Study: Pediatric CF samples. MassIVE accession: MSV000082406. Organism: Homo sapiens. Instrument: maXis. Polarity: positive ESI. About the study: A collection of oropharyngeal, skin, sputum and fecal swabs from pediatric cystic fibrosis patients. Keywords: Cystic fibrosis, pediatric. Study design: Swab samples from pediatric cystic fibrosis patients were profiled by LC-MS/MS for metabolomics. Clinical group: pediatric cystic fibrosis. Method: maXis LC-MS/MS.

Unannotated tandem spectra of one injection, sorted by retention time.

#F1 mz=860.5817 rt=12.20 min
87.0450 [14]
107.0900 [10]
137.0952 [6]
151.1193 [10]
153.0885 [9]
237.1444 [8]
281.2813 [6]
425.3825 [8]
447.2986 [8]
527.3598 [6]
637.4951 [6]
790.5771 [7]
792.5943 [100]
793.6069 [57]
794.6061 [12]
795.6078 [6]
803.6044 [6]
853.6002 [9]
856.6486 [6]
857.6032 [8]
857.6451 [9]
857.6835 [8]

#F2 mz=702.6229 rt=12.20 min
100.1111 [3]
109.0702 [3]
139.0679 [4]
151.1152 [6]
163.1634 [4]
170.9620 [4]
177.1232 [6]
184.0732 [4]
209.1326 [3]
217.1187 [3]
223.0570 [3]
226.9489 [17]
293.1671 [4]
301.1777 [4]
309.2779 [100]
310.2801 [16]
311.2900 [14]
345.2482 [3]
365.1323 [6]
664.4982 [3]
699.5498 [11]
700.5405 [6]

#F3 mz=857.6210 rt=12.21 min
109.0943 [10]
133.0874 [19]
157.1253 [13]
175.1380 [16]
197.1228 [10]
215.1656 [14]
231.1506 [12]
233.1726 [11]
291.2167 [10]
365.1385 [13]
522.8743 [10]
680.6248 [11]
696.6126 [30]
792.5912 [100]
793.6064 [32]
842.5374 [10]
852.2835 [11]
853.6175 [11]
853.6976 [18]
854.6348 [21]
854.6915 [11]
855.6243 [37]

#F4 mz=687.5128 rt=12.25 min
149.0911 [6]
207.1337 [6]
265.2759 [5]
277.1757 [5]
283.2627 [16]
293.1721 [7]
375.2531 [6]
389.2756 [9]
401.2309 [25]
402.2307 [8]
403.2466 [100]
404.2484 [12]
405.2390 [6]
502.3846 [7]
529.4386 [5]
563.3856 [9]
621.4780 [6]
648.6172 [5]
683.5515 [8]
684.5464 [8]
685.4960 [16]
687.5175 [64]

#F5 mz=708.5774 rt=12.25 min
111.0811 [11]
139.0809 [13]
145.1036 [12]
153.0896 [10]
175.1107 [11]
215.1286 [11]
263.1627 [14]
283.2552 [18]
309.2838 [17]
311.2959 [10]
338.1156 [11]
361.2361 [42]
365.1361 [100]
366.1364 [31]
399.2181 [13]
401.2261 [11]
442.3314 [10]
705.5130 [12]
705.5441 [16]
706.5158 [10]
706.5649 [16]
708.5817 [96]

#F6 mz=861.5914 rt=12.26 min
99.0803 [14]
125.0941 [12]
165.1101 [11]
173.0946 [12]
251.1798 [11]
273.2134 [12]
425.3799 [12]
467.8067 [12]
583.4181 [11]
612.4068 [11]
680.6304 [11]
792.5930 [100]
793.5975 [34]
794.5952 [27]
795.6042 [11]
796.5521 [12]
814.5803 [13]
857.6571 [15]
859.5735 [12]
859.6439 [13]
859.7084 [12]
861.5870 [19]

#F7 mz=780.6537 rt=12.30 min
112.0873 [4]
117.0940 [4]
127.1486 [4]
157.1205 [4]
173.1131 [4]
233.1726 [6]
255.2294 [100]
256.2358 [15]
283.2582 [6]
284.2570 [4]
286.0111 [3]
297.2804 [12]
443.2768 [6]
505.3453 [4]
529.3429 [4]
533.6846 [3]
612.8960 [4]
643.4799 [3]
777.6232 [4]
778.5797 [3]
778.6498 [8]
780.6545 [11]

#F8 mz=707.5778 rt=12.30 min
117.1276 [8]
159.1301 [8]
164.1159 [10]
169.1129 [8]
216.1064 [9]
217.1297 [8]
227.1261 [8]
267.1581 [12]
309.2684 [12]
311.2907 [32]
312.2945 [12]
343.2237 [11]
365.1349 [100]
366.1488 [9]
367.1378 [11]
379.2470 [14]
395.1974 [8]
547.4017 [9]
667.4561 [8]
704.5392 [11]
705.5903 [9]
707.5792 [93]

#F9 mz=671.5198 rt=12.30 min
137.0976 [12]
195.1039 [12]
229.1095 [8]
235.1286 [12]
263.1269 [26]
307.2578 [9]
329.2446 [8]
361.2020 [10]
369.2281 [12]
385.2364 [15]
387.2473 [100]
388.2561 [20]
389.2349 [12]
417.2598 [8]
602.5010 [16]
603.5352 [8]
667.4515 [11]
667.7852 [24]
668.1262 [8]
668.4507 [12]
669.5035 [11]
671.5256 [44]

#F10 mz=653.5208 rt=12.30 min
100.1210 [5]
150.0585 [5]
160.1244 [6]
167.1053 [4]
226.9527 [5]
239.9835 [4]
242.9176 [4]
253.1757 [4]
273.2035 [5]
279.1957 [4]
309.2754 [9]
311.1922 [9]
337.1038 [100]
338.1064 [19]
367.2358 [4]
369.2390 [50]
370.2486 [9]
371.2439 [5]
533.3203 [4]
651.4983 [14]
651.5518 [18]
653.5283 [30]

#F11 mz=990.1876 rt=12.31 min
99.0807 [18]
117.0875 [24]
157.1228 [32]
159.1353 [23]
175.1314 [20]
186.1234 [13]
214.1380 [12]
243.1544 [11]
273.1959 [13]
293.2097 [11]
389.2437 [15]
505.3288 [13]
605.4549 [11]
795.5291 [19]
911.6524 [13]
969.6588 [15]
979.6976 [12]
986.8749 [11]
987.2128 [78]
987.7090 [56]
988.2148 [29]
990.1864 [100]

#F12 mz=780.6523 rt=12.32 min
145.0967 [5]
183.2082 [5]
206.1494 [5]
207.1477 [5]
235.1699 [6]
255.2303 [100]
256.2365 [27]
283.2683 [15]
284.2638 [5]
297.2764 [15]
299.2604 [8]
309.2800 [5]
313.2013 [6]
423.3692 [6]
497.3230 [7]
505.3293 [5]
601.5099 [5]
621.4199 [6]
777.6470 [5]
778.5421 [7]
778.6321 [7]
780.6540 [26]

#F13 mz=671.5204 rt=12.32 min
201.1671 [7]
231.2072 [6]
259.1526 [6]
263.1227 [22]
264.1349 [11]
325.1992 [7]
333.1747 [9]
346.2133 [9]
355.2818 [10]
365.1375 [7]
382.3071 [6]
385.2368 [10]
387.2475 [100]
388.2480 [19]
412.2854 [6]
602.5186 [11]
667.7960 [15]
668.1125 [34]
668.4481 [13]
668.7863 [17]
669.5035 [13]
671.5244 [78]

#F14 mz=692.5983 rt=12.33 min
109.1114 [6]
135.1149 [6]
143.0698 [7]
151.1077 [5]
191.1381 [5]
213.1727 [6]
226.9504 [7]
255.2321 [100]
256.2350 [13]
283.2584 [25]
297.2777 [11]
298.2821 [11]
309.2806 [6]
311.2967 [7]
330.2420 [6]
354.1137 [6]
361.2451 [8]
667.4882 [5]
667.7806 [6]
689.5248 [18]
690.5469 [9]
692.5967 [16]

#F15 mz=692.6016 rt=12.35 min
195.1238 [8]
197.1220 [9]
209.1532 [8]
226.9465 [13]
255.2316 [100]
256.2304 [12]
261.1387 [8]
263.1577 [12]
277.1836 [9]
283.2621 [49]
284.2672 [20]
287.1529 [9]
297.2782 [19]
343.2280 [8]
361.2402 [15]
404.2487 [13]
411.2773 [9]
627.4541 [8]
667.4427 [9]
668.1061 [14]
689.5349 [19]
690.5424 [23]

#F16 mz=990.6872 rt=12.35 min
115.0778 [14]
117.0891 [13]
157.1214 [23]
175.1314 [28]
206.1375 [21]
215.1635 [19]
226.9540 [18]
273.1944 [14]
349.2701 [16]
447.2954 [13]
621.4169 [17]
679.4540 [13]
680.4696 [16]
737.4980 [21]
793.5221 [13]
795.5521 [16]
986.6987 [21]
987.2186 [27]
987.7164 [100]
988.2259 [55]
988.7234 [45]
990.6795 [46]

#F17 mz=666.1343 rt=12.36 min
108.0858 [5]
117.0899 [12]
157.1208 [7]
175.1330 [11]
186.1212 [10]
233.1729 [12]
244.1627 [5]
273.1853 [5]
291.2121 [5]
302.2115 [5]
331.2158 [5]
380.2431 [4]
389.2520 [13]
390.2486 [6]
409.2676 [7]
438.2870 [7]
447.2907 [12]
505.3352 [15]
563.3763 [7]
621.4177 [12]
663.5520 [100]
664.5573 [53]

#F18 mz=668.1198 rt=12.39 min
117.0902 [35]
175.1320 [28]
186.1246 [19]
233.1748 [24]
309.2768 [19]
365.1326 [25]
380.2481 [26]
389.2484 [33]
409.2667 [21]
438.2957 [24]
447.2926 [66]
467.3107 [30]
496.3328 [19]
505.3330 [72]
506.3423 [23]
563.3790 [29]
564.3845 [27]
621.4149 [42]
664.5551 [67]
665.5637 [100]
666.5642 [32]
668.1244 [97]

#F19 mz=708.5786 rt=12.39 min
145.1028 [8]
151.1105 [10]
177.1253 [11]
209.1190 [13]
233.1860 [9]
297.1685 [19]
307.1992 [9]
311.2882 [9]
361.2406 [27]
362.2358 [10]
365.1338 [100]
366.1362 [15]
371.2601 [11]
453.2917 [11]
639.5003 [63]
640.4988 [30]
641.5198 [11]
642.4580 [10]
705.4860 [12]
706.5444 [9]
706.6288 [11]
708.5803 [60]

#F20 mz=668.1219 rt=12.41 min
175.1312 [40]
186.1215 [33]
215.1439 [31]
233.1708 [31]
380.2467 [26]
389.2504 [85]
409.7718 [25]
438.2900 [38]
438.7938 [41]
447.2889 [64]
448.2937 [39]
467.3162 [25]
496.3282 [36]
496.8367 [30]
505.3317 [50]
506.3358 [29]
563.3782 [46]
621.4181 [47]
664.5532 [68]
665.5667 [100]
666.5665 [33]
668.1201 [93]

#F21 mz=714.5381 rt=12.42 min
107.0852 [14]
117.0918 [8]
177.1694 [9]
201.1275 [12]
281.2271 [10]
309.2768 [33]
317.1797 [9]
367.3633 [9]
401.2271 [100]
402.2324 [29]
403.2455 [26]
413.2613 [11]
429.2538 [11]
431.2807 [10]
571.4670 [9]
579.4598 [10]
674.6542 [10]
711.5349 [17]
711.8303 [8]
712.5273 [19]
712.5777 [12]
714.5386 [60]

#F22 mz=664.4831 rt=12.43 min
115.0749 [48]
117.0899 [90]
157.1227 [35]
175.1319 [88]
186.1243 [44]
197.1151 [24]
215.1439 [52]
233.1720 [75]
273.1865 [21]
291.2156 [37]
302.2091 [22]
313.1991 [24]
331.2101 [20]
389.2497 [73]
409.2691 [33]
447.2911 [100]
448.2952 [20]
467.3067 [26]
505.3329 [47]
506.3379 [25]
563.3730 [62]
621.4178 [57]

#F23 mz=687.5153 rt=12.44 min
95.0850 [15]
149.0908 [9]
161.1365 [9]
213.1622 [9]
217.0787 [9]
255.2326 [10]
264.2708 [12]
283.2639 [23]
297.2795 [13]
339.3214 [9]
373.2300 [10]
378.2322 [10]
384.3846 [10]
402.2766 [9]
403.2458 [100]
404.2584 [39]
495.3102 [9]
668.4916 [9]
684.5388 [8]
685.4771 [9]
685.5350 [9]
687.5132 [63]

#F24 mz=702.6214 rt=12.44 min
159.1158 [13]
175.1450 [11]
183.0983 [11]
226.9535 [18]
227.9569 [13]
233.0269 [12]
233.1146 [12]
309.2768 [100]
310.2867 [12]
311.2921 [30]
343.2151 [14]
353.3374 [19]
362.9236 [17]
365.1380 [22]
375.3343 [10]
401.2310 [11]
437.2931 [11]
441.2635 [10]
646.5299 [10]
699.5440 [42]
700.5248 [31]
702.6185 [22]

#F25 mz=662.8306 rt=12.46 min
115.0770 [25]
117.0920 [61]
157.1237 [35]
175.1321 [88]
215.1514 [18]
233.1744 [100]
273.1877 [37]
291.2155 [28]
309.2756 [48]
310.2810 [20]
311.2921 [33]
331.2050 [38]
389.2506 [76]
409.2629 [23]
447.2954 [64]
448.2963 [16]
467.3079 [27]
505.3307 [51]
563.3752 [52]
621.4188 [49]
622.4251 [21]
660.5157 [24]

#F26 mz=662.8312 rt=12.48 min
115.0743 [29]
117.0922 [64]
157.1212 [49]
175.1328 [100]
176.1378 [19]
186.1212 [43]
197.1152 [18]
233.1740 [81]
244.1638 [24]
291.2116 [41]
310.2809 [24]
311.2853 [26]
331.2094 [20]
371.2403 [20]
389.2517 [54]
409.7745 [20]
438.2874 [27]
447.2891 [81]
505.3334 [71]
563.3815 [47]
621.4180 [51]
622.4251 [24]

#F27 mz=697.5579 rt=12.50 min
97.0658 [4]
101.0598 [4]
136.0807 [4]
149.1000 [5]
158.9613 [4]
163.1090 [4]
183.1059 [4]
227.1267 [4]
256.2341 [5]
257.2317 [6]
283.2101 [5]
284.2725 [6]
289.1105 [4]
397.3368 [4]
401.2164 [5]
411.2455 [9]
437.3107 [4]
560.4990 [5]
681.6191 [4]
695.5342 [16]
695.5851 [19]
697.5565 [100]

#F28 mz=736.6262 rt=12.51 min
117.0894 [7]
157.1214 [6]
175.1339 [15]
197.1477 [5]
215.1637 [5]
227.1294 [6]
233.1727 [6]
255.2293 [100]
256.2358 [32]
283.2621 [14]
284.2683 [8]
297.2774 [14]
339.3293 [6]
389.2644 [10]
411.3650 [6]
418.2892 [6]
453.3067 [11]
496.3220 [5]
621.4297 [6]
733.5250 [5]
733.5678 [5]
734.5685 [10]

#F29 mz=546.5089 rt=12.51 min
95.0869 [5]
107.0861 [4]
124.0893 [6]
158.9680 [5]
163.1481 [5]
171.1174 [5]
227.2000 [7]
233.1870 [3]
250.0866 [5]
261.1081 [3]
283.2606 [100]
284.2646 [11]
296.0944 [3]
337.1037 [4]
349.2448 [4]
473.9058 [4]
503.2904 [5]
544.4682 [4]

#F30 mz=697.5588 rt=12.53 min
83.0518 [3]
121.0677 [4]
207.1403 [3]
235.1237 [3]
255.2336 [8]
256.2361 [5]
267.1550 [6]
283.2565 [6]
285.1839 [4]
287.1650 [3]
311.2019 [3]
315.2249 [3]
347.2677 [3]
387.2518 [7]
560.4948 [6]
563.3952 [3]
631.4705 [4]
635.5101 [3]
694.5631 [3]
695.5317 [16]
695.5844 [15]
697.5591 [100]

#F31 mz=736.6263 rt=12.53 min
99.0819 [14]
117.0884 [9]
123.0826 [8]
175.1349 [12]
226.9488 [22]
233.1663 [11]
243.1417 [9]
255.2316 [100]
256.2335 [33]
283.2681 [19]
284.2669 [7]
291.2230 [8]
297.2801 [20]
335.2196 [10]
351.7355 [7]
365.1325 [12]
423.2559 [8]
699.4664 [10]
733.6082 [24]
734.5613 [11]
734.6072 [11]
736.6221 [15]

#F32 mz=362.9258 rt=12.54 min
90.9754 [24]
105.0322 [100]
125.0960 [17]
158.9631 [73]
163.0744 [63]
164.0768 [32]
181.2010 [13]
190.0797 [18]
199.1714 [15]
237.9774 [17]
243.1037 [29]
249.1045 [23]
361.1521 [16]

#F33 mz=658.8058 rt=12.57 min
115.0721 [14]
117.0912 [11]
157.1205 [10]
175.1338 [28]
179.1456 [7]
193.1470 [11]
226.9419 [7]
231.1588 [7]
233.1729 [25]
283.2581 [9]
284.2691 [10]
309.2784 [100]
310.2792 [12]
311.2859 [23]
312.3035 [12]
317.1773 [8]
345.2101 [8]
447.2940 [20]
459.3624 [13]
563.3714 [10]
655.5331 [11]
656.5291 [11]

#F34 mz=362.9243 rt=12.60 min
90.9553 [13]
90.9773 [56]
105.0338 [100]
119.0840 [11]
163.0749 [91]
164.0758 [17]
207.1352 [11]
210.1238 [11]
243.1098 [14]
295.1124 [12]
303.1656 [18]
360.2326 [11]
361.2357 [10]

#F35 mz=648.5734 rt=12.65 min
81.0723 [5]
175.1337 [5]
255.2315 [100]
256.2318 [15]
277.2098 [4]
279.2601 [4]
283.2669 [16]
284.2647 [6]
291.2192 [6]
307.1943 [5]
308.1983 [5]
310.2791 [4]
319.1878 [11]
337.1039 [66]
338.0974 [4]
355.0962 [3]
447.2935 [5]
554.3852 [5]
555.3621 [4]
628.7661 [4]
645.5080 [5]
646.4917 [4]

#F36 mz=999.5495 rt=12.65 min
309.2765 [4]
337.1032 [100]
338.1064 [28]
445.1156 [2]
685.4347 [14]
686.4436 [7]
866.6592 [2]
997.6802 [3]

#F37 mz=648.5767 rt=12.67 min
165.0956 [5]
173.1332 [4]
185.1316 [3]
195.0968 [6]
239.1456 [5]
241.1576 [3]
251.1249 [3]
255.2313 [100]
256.2333 [26]
283.2630 [24]
297.2777 [5]
303.2339 [3]
309.2710 [5]
319.1838 [7]
337.1046 [39]
338.0910 [3]
371.7471 [3]
413.3055 [3]
447.3030 [3]
450.3636 [3]
526.3481 [3]
648.5756 [5]

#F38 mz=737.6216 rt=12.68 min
151.1147 [6]
175.1319 [12]
187.1474 [6]
226.9483 [6]
227.9521 [7]
247.1740 [7]
255.2284 [100]
256.2372 [19]
262.1966 [6]
283.2613 [8]
284.2701 [8]
297.2803 [13]
298.2811 [6]
309.2655 [6]
425.2552 [6]
453.3152 [7]
481.3617 [8]
516.3542 [7]
554.8612 [10]
671.4676 [7]
735.5829 [9]
737.6273 [19]

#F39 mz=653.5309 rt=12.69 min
95.0862 [4]
100.1187 [4]
111.0828 [3]
151.1099 [9]
168.1072 [3]
177.0902 [3]
195.0983 [9]
255.2276 [7]
295.1939 [6]
312.0215 [3]
317.1722 [12]
337.1013 [37]
338.0998 [8]
343.2242 [8]
369.2368 [3]
447.4154 [3]
493.9872 [3]
585.3876 [4]
651.4226 [4]
651.4679 [5]
651.5528 [12]
653.5284 [100]

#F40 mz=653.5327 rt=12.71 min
117.0928 [2]
165.1076 [2]
167.1039 [3]
169.0826 [3]
175.1345 [3]
195.0952 [3]
255.2339 [3]
256.2355 [7]
264.2684 [3]
273.2543 [3]
277.1799 [3]
283.2597 [6]
291.1974 [3]
317.1761 [3]
337.1040 [38]
338.1014 [6]
343.2179 [3]
371.2567 [2]
409.2602 [2]
438.7994 [3]
651.5515 [21]
653.5317 [100]

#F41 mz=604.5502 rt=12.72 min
121.0978 [5]
177.1311 [5]
193.0043 [6]
204.2019 [7]
208.1051 [6]
255.2316 [100]
256.2321 [24]
262.8712 [6]
279.9984 [5]
283.2660 [11]
288.2716 [5]
309.2793 [6]
313.1531 [5]
352.8246 [4]
365.1346 [8]
409.2662 [6]
409.7668 [5]
496.3272 [6]
496.8344 [5]
563.3904 [6]
583.3949 [4]
584.4565 [7]

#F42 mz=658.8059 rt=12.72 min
111.1254 [10]
195.1177 [10]
216.9212 [13]
226.9539 [18]
233.1689 [23]
309.2784 [100]
310.2867 [10]
311.2908 [62]
312.2937 [18]
317.1711 [21]
318.1741 [12]
343.2303 [10]
377.3296 [10]
456.8191 [12]
495.2722 [11]
551.3304 [31]
593.4507 [10]
607.4018 [40]
627.4777 [10]
641.5053 [13]
655.4447 [10]
656.5304 [11]

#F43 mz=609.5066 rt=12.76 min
135.1182 [3]
158.9625 [3]
197.0748 [3]
203.0547 [4]
205.1221 [3]
210.1075 [3]
213.1638 [3]
248.9937 [4]
267.1528 [3]
283.2698 [6]
309.2824 [4]
311.2230 [4]
328.2258 [3]
337.1032 [3]
339.2175 [3]
438.2823 [4]
525.3445 [4]
604.9978 [5]
607.4285 [4]
607.4877 [3]
607.5255 [6]
609.5027 [100]

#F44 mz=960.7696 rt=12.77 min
133.0865 [6]
201.0868 [5]
226.9497 [6]
233.1198 [6]
238.0897 [5]
239.1910 [5]
250.1900 [6]
309.2770 [100]
310.2809 [19]
313.2500 [5]
334.1825 [5]
378.2815 [5]
397.3332 [11]
563.3904 [5]
579.4020 [5]
629.4838 [7]
786.6569 [5]
894.7001 [6]
957.6951 [10]
957.7786 [6]
958.7147 [7]
960.7665 [28]

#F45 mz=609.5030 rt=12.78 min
89.0598 [4]
91.9705 [5]
125.1421 [3]
135.0797 [4]
161.1289 [3]
175.1366 [5]
205.1626 [3]
226.9590 [3]
256.2376 [3]
283.2578 [5]
283.3554 [4]
285.1976 [4]
299.1588 [3]
307.2920 [4]
309.1798 [3]
309.2825 [3]
325.2013 [3]
353.2688 [3]
607.4474 [5]
607.4854 [8]
607.5237 [9]
609.5069 [100]

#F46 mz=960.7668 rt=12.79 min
97.1015 [5]
105.0711 [5]
123.0475 [5]
226.9484 [10]
231.1211 [5]
301.1774 [5]
307.1385 [6]
309.2767 [100]
310.2776 [15]
316.6637 [5]
341.2123 [5]
387.2798 [5]
443.3332 [7]
501.3932 [7]
563.9554 [5]
614.4888 [5]
615.4985 [5]
631.4196 [5]
957.6870 [13]
957.7576 [9]
958.7045 [7]
960.7722 [20]

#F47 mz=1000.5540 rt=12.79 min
109.0785 [3]
150.0600 [3]
159.1432 [3]
175.1334 [5]
209.1169 [5]
235.1637 [3]
308.7123 [3]
309.2003 [3]
309.2776 [4]
337.1021 [100]
337.2341 [3]
338.1084 [25]
382.3314 [3]
421.4262 [3]
469.2419 [3]
685.4179 [11]
686.4449 [4]
876.6475 [2]
918.6403 [2]
997.6740 [4]
997.7300 [2]
998.7153 [5]

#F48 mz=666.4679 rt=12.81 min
115.0737 [26]
175.1326 [79]
215.1420 [26]
226.9549 [29]
233.1752 [55]
291.2156 [24]
389.2597 [21]
390.2528 [31]
438.2839 [24]
447.2881 [49]
495.2708 [32]
505.3354 [33]
525.3422 [24]
551.3264 [40]
563.3778 [41]
607.3839 [73]
608.3932 [35]
621.4127 [34]
663.4513 [41]
663.5508 [100]
664.4542 [32]
664.5533 [99]

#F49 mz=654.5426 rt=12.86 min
149.1371 [5]
167.1062 [12]
195.1039 [10]
203.1054 [5]
207.1289 [5]
209.1507 [6]
226.9257 [6]
233.1771 [6]
283.2643 [11]
284.2649 [8]
295.1837 [6]
309.2815 [21]
315.2338 [7]
317.1692 [24]
337.1019 [100]
338.1053 [26]
357.2024 [5]
369.2323 [5]
584.4566 [5]
651.5058 [8]
651.5529 [20]
652.5358 [15]

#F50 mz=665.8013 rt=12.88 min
115.0741 [20]
175.1288 [13]
176.1270 [12]
186.1248 [22]
195.1010 [12]
233.1712 [23]
362.9188 [13]
365.1361 [20]
389.2513 [17]
409.2581 [20]
438.2920 [14]
447.2851 [22]
495.2749 [12]
505.3322 [16]
551.3209 [23]
607.3945 [29]
608.3941 [20]
621.4107 [15]
650.5735 [19]
662.5193 [16]
663.4528 [15]
663.5497 [100]

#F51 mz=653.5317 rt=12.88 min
111.0758 [9]
147.1139 [8]
182.1602 [7]
183.0979 [8]
242.9239 [6]
277.1810 [7]
280.2659 [7]
283.2627 [15]
301.1458 [6]
307.1971 [9]
308.2690 [6]
317.1743 [11]
337.1035 [100]
338.1068 [34]
343.2148 [9]
370.2374 [6]
372.2593 [7]
499.4170 [6]
554.3698 [6]
651.5118 [13]
651.5576 [40]
653.5295 [99]

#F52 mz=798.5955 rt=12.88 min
115.0744 [33]
117.0903 [100]
175.1307 [72]
186.1206 [25]
233.1733 [76]
244.1643 [24]
273.1942 [22]
291.2183 [21]
313.1956 [23]
409.2648 [16]
438.2917 [16]
438.7843 [19]
447.2945 [26]
496.3300 [15]
496.8248 [15]
505.3417 [22]
563.3847 [19]
679.4630 [31]
737.4991 [32]
795.5475 [20]
795.6230 [18]
796.5573 [18]

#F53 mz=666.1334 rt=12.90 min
117.0906 [38]
197.1132 [14]
226.9489 [23]
233.1754 [30]
293.1762 [16]
331.2114 [16]
365.1505 [18]
447.2953 [24]
495.2695 [22]
545.3627 [21]
551.3347 [32]
552.3326 [13]
563.3680 [20]
564.3770 [17]
607.3862 [31]
608.3893 [15]
608.4260 [17]
621.4096 [16]
648.5532 [14]
663.5515 [100]
664.4616 [15]
664.5456 [59]

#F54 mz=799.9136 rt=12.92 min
115.0753 [27]
117.0903 [67]
157.1230 [49]
175.1320 [100]
186.1208 [28]
197.1120 [23]
233.1736 [95]
244.1638 [28]
273.1696 [22]
409.2634 [28]
438.2796 [26]
447.2967 [34]
496.3275 [40]
505.3295 [37]
563.3745 [25]
621.4219 [31]
679.4562 [41]
737.5133 [26]
795.5386 [73]
796.5497 [24]
797.5776 [43]
797.6330 [34]

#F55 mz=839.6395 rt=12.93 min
117.0863 [13]
172.2137 [13]
175.1268 [13]
179.1231 [13]
215.1766 [25]
216.9180 [15]
226.9569 [19]
244.1626 [13]
280.2650 [12]
311.2916 [74]
355.3194 [17]
467.3055 [16]
467.8131 [12]
680.4575 [12]
706.6448 [16]
835.6451 [18]
836.6332 [16]
837.6117 [14]
837.6536 [29]
837.7127 [22]
837.8926 [14]
839.6335 [100]

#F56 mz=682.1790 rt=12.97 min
117.0920 [35]
157.1223 [28]
175.1317 [87]
186.1226 [22]
233.1740 [44]
291.2125 [27]
337.0993 [55]
365.1364 [100]
366.1388 [26]
389.2520 [46]
409.2673 [25]
438.2876 [34]
447.2923 [57]
505.3341 [68]
563.3760 [37]
564.3822 [19]
607.3939 [55]
608.3927 [25]
621.4208 [25]
663.4503 [83]
664.4576 [24]
679.4549 [34]

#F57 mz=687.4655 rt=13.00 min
117.0907 [33]
175.1318 [55]
186.1249 [25]
215.1465 [26]
331.2145 [23]
380.2413 [22]
389.2564 [52]
409.2678 [42]
438.2838 [24]
447.2916 [40]
448.2997 [29]
467.8144 [21]
496.3239 [23]
505.3307 [51]
525.3531 [26]
525.8524 [27]
563.3679 [40]
621.4224 [37]
679.4582 [47]
685.4372 [99]
685.5247 [23]
687.4669 [100]

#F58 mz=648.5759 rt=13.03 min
109.1010 [6]
111.0432 [6]
151.1187 [7]
175.0412 [6]
175.1160 [6]
177.1270 [7]
239.0983 [8]
255.2320 [60]
256.2363 [10]
283.2614 [21]
297.2829 [6]
299.2654 [6]
307.1901 [7]
337.1024 [100]
338.1096 [7]
381.3117 [7]
467.3073 [6]
496.3426 [7]
525.3315 [7]
561.4111 [6]
579.4401 [8]
645.4944 [9]

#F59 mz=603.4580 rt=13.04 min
95.0839 [9]
107.0847 [5]
159.1136 [5]
177.1318 [7]
207.1028 [18]
229.1962 [4]
233.1118 [6]
255.2313 [100]
256.2331 [20]
260.1694 [4]
261.1430 [8]
263.1627 [6]
264.1714 [6]
283.2681 [6]
284.2734 [5]
297.2749 [13]
299.2180 [17]
365.1345 [12]
431.3233 [5]
432.3070 [5]
601.4773 [5]
603.4573 [30]

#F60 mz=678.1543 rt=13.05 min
117.0912 [8]
157.0984 [9]
175.1331 [12]
197.1154 [7]
233.1694 [16]
264.1815 [7]
281.2558 [7]
291.2217 [9]
337.1043 [54]
365.1314 [100]
366.1396 [56]
391.2551 [7]
425.3151 [9]
447.2847 [13]
505.3332 [8]
506.3315 [7]
607.3790 [13]
663.4484 [22]
664.4529 [11]
674.5364 [8]
675.5320 [14]
676.5198 [9]
